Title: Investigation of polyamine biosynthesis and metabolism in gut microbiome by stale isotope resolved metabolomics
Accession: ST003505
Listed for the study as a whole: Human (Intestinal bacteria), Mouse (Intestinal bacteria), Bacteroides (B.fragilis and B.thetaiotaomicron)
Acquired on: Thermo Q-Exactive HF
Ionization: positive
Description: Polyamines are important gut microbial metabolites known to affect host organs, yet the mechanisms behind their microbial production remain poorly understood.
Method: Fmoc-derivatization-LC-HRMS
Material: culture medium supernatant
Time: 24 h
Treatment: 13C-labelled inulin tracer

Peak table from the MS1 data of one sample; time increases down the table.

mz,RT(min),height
171.0762,1.29,1.1e6
201.1595,1.30,2.3e6
187.1075,1.30,2.1e6
251.1023,1.30,1.1e6
167.0645,1.31,8.6e5
85.0653,1.31,9.7e5
130.9663,1.31,6.6e5
136.0214,1.32,2.0e6
80.0500,1.33,1.4e6
91.0394,1.35,1.9e6
135.1167,1.35,1.4e6
101.0964,1.35,1.6e6
233.0951,1.35,1.0e6
300.0603,1.35,8.9e5
191.0789,1.36,8.9e5
158.9639,1.36,7.0e5
115.0391,1.37,2.0e6
215.1752,1.37,8.6e5
115.1119,1.38,1.2e6
372.1005,1.38,8.8e5
130.0079,1.38,8.6e5
221.0919,1.38,2.9e6
265.1179,1.38,1.1e6
214.0319,1.38,8.0e5
137.0596,1.38,5.8e5
130.1226,1.38,5.1e5
485.3580,1.38,4.9e5
243.1826,1.39,3.1e6
89.0602,1.40,3.1e6
80.0500,1.40,1.2e6
130.0079,1.40,8.8e5
135.1167,1.41,1.4e6
114.0915,1.42,2.3e6
217.1043,1.42,1.5e6
240.1802,1.42,5.5e5
273.1318,1.42,2.5e6
213.0867,1.42,1.3e6
195.1226,1.42,1.2e6
186.1851,1.42,7.1e5
229.1043,1.43,1.3e6
88.0762,1.43,9.1e5
112.0759,1.44,5.1e5
105.0927,1.44,2.6e6
130.0498,1.44,1.5e6
201.1232,1.45,1.4e6
135.1167,1.45,1.4e6
219.0795,1.45,1.4e6
171.0762,1.45,9.7e5
81.0704,1.46,2.3e6
151.1228,1.46,1.2e6
187.1439,1.47,2.7e6
170.0422,1.47,1.5e6
205.0098,1.48,9.4e5
97.1015,1.48,7.5e5
125.0710,1.48,1.1e6
114.0915,1.49,2.4e6
123.0610,1.49,1.1e6
233.1029,1.49,8.8e5
148.0602,1.49,7.0e5
178.0652,1.49,5.1e5
217.0704,1.50,8.2e5
83.0861,1.50,7.8e5
88.0398,1.50,7.4e5
149.0448,1.50,6.9e5
131.1626,1.50,2.6e6
192.0242,1.50,5.1e5
104.0893,1.51,2.8e6
221.1257,1.51,2.8e6
259.1229,1.51,9.0e5
158.9639,1.51,6.6e5
204.1607,1.51,8.8e5
137.0596,1.52,6.9e5
127.0744,1.52,6.3e5
95.0859,1.52,7.1e5
130.0651,1.53,6.4e5
235.1074,1.54,2.8e6
81.0704,1.54,2.1e6
106.9922,1.54,6.2e5
89.0602,1.55,2.8e6
130.0079,1.56,9.5e5
128.1434,1.56,7.6e5
81.0704,1.56,2.2e6
221.1695,1.56,1.1e6
137.1323,1.56,9.9e5
130.1226,1.56,5.2e5
355.0693,1.58,6.2e5
158.9611,1.59,1.3e6
100.0498,1.59,6.4e5
100.1033,1.59,5.0e5
167.0813,1.60,8.7e5
79.0548,1.60,2.0e6
91.0394,1.60,2.0e6
135.1167,1.60,1.5e6
150.0266,1.60,8.7e5
83.0860,1.60,7.6e5
281.0507,1.61,1.3e6
128.9508,1.61,1.2e6
143.1429,1.61,9.0e5
111.1170,1.61,6.2e5
149.0447,1.61,6.0e5
